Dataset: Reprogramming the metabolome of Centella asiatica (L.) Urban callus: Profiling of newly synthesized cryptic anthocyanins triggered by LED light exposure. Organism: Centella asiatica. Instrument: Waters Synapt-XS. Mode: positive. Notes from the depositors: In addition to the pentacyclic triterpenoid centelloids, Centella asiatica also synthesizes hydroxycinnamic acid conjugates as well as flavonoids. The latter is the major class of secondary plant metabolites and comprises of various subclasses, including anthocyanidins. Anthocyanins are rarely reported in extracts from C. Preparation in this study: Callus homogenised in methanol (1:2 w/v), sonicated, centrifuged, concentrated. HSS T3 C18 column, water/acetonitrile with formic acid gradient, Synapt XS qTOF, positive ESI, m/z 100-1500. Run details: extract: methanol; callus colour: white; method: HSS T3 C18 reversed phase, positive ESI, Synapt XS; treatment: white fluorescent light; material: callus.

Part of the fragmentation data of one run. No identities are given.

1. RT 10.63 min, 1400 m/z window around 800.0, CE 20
177.0535	29
177.0721	100
437.1354	9
437.1530	10

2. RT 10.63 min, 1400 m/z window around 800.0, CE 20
177.0698	100
437.1438	10
437.1682	7
437.1771	5

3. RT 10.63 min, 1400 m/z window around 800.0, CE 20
177.0703	100
437.1467	7

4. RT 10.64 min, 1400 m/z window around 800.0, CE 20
177.0700	100
437.1440	11
437.1618	12

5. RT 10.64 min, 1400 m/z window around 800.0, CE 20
177.0483	14
177.0700	100
437.1331	5
437.1575	8

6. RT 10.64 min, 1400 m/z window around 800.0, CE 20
177.0701	100
178.0734	11
437.1379	16
437.1561	15

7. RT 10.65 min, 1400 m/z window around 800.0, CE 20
177.0522	27
177.0699	100
178.0694	10
178.0781	15
437.1312	11
437.1482	15
437.1703	5

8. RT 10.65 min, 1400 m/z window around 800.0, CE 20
177.0717	100
437.1327	10
437.1476	9
437.1639	9
437.1856	4

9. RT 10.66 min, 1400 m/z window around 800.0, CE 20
177.0430	13
177.0700	100
178.0757	15
437.1274	4
437.1447	6
437.1700	3

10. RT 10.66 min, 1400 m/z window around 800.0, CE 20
177.0490	8
177.0721	100
437.1277	4
437.1484	15
437.1724	5

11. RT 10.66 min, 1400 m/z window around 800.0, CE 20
177.0715	100
178.0693	21
437.1557	6

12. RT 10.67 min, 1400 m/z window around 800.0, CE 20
177.0697	100
437.1378	11
437.1533	4

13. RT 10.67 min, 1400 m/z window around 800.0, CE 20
177.0700	100
437.1603	9
437.1788	8

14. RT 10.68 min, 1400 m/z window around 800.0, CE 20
177.0700	100

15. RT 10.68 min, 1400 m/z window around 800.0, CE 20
177.0717	100

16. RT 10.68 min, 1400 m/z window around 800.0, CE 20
177.0699	100
177.0907	12

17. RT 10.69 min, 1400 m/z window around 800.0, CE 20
177.0705	100

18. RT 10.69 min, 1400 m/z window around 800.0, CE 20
177.0721	100

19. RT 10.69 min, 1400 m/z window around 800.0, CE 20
177.0718	100

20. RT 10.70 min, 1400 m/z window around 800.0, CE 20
177.0655	71
177.0772	100

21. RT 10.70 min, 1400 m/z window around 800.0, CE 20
177.0702	100

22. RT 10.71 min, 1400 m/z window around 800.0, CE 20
177.0677	78
177.0774	100

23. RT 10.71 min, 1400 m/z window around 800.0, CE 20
177.0705	100
177.0803	62

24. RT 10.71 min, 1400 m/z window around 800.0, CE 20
177.0696	100

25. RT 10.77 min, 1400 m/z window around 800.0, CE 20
177.0754	100
215.1891	58

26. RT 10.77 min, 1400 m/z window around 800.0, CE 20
177.0699	100
215.1750	56

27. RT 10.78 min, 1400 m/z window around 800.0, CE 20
177.0672	100

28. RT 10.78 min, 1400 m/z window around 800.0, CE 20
177.0723	97
177.0803	70
215.1788	100

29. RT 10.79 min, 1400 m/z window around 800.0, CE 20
177.0698	100

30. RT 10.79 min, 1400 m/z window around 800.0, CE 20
177.0707	100

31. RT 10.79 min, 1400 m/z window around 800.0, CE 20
177.0693	100

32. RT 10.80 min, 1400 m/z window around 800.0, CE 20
177.0693	100

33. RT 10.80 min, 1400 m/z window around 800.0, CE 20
177.0725	100

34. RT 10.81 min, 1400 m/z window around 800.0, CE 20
177.0698	90
177.0767	100

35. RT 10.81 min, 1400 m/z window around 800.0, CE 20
177.0703	100

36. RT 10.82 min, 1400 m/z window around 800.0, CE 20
177.0698	100

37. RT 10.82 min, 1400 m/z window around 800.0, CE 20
177.0688	100

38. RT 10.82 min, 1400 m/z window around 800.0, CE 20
177.0726	100

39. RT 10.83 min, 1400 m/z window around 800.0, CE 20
177.0716	100
1166.7467	35

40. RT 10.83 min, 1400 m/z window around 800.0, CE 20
177.0703	100

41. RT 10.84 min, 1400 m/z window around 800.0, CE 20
177.0700	100
177.0912	10

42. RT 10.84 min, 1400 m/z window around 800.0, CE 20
177.0722	100

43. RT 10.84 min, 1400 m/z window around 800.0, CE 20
177.0701	100

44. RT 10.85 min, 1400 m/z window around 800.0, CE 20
177.0720	100

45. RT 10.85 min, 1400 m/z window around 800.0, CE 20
177.0700	100

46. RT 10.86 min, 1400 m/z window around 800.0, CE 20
177.0674	100

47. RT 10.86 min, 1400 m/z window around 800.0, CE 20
177.0705	100

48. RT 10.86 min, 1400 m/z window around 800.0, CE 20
177.0701	100

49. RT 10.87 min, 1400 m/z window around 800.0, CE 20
177.0737	100

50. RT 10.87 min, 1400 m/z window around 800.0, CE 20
177.0704	100

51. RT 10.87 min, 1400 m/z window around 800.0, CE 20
177.0684	100
177.0802	38

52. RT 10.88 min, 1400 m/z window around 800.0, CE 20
177.0740	100

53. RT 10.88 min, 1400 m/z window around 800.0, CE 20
177.0736	100

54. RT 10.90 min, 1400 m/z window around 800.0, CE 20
177.0724	100

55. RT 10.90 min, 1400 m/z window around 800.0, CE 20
177.0719	100

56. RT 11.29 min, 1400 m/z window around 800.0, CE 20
1407.9058	100

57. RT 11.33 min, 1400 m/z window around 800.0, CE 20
219.1920	100

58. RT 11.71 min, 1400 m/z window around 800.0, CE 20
137.1447	100

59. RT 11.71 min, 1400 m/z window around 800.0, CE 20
137.1446	100

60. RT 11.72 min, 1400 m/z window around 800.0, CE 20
137.1458	100
249.0832	72

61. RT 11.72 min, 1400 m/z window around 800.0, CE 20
137.1442	100
249.0855	52
425.2072	21
425.2297	27

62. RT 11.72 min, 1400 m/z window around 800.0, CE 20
137.1417	100
137.1486	77

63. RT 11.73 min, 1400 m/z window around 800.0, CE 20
137.1423	100

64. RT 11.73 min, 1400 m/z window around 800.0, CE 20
137.1461	100
425.2038	22
425.2251	48
425.2498	16

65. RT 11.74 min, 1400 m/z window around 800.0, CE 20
137.1440	100
137.1512	41

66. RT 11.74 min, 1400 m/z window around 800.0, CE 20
137.1472	100

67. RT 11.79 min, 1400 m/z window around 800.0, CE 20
1223.5198	100

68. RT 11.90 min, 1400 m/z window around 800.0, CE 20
124.0924	64
124.0953	100

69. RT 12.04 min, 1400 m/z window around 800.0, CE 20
124.1015	100

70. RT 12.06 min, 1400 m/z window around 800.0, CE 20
939.5015	100

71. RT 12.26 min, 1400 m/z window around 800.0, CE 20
124.1016	100

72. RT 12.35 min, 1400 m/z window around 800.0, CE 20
124.0986	100

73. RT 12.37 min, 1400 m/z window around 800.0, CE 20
124.0969	100

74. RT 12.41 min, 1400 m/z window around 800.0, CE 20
124.0979	100
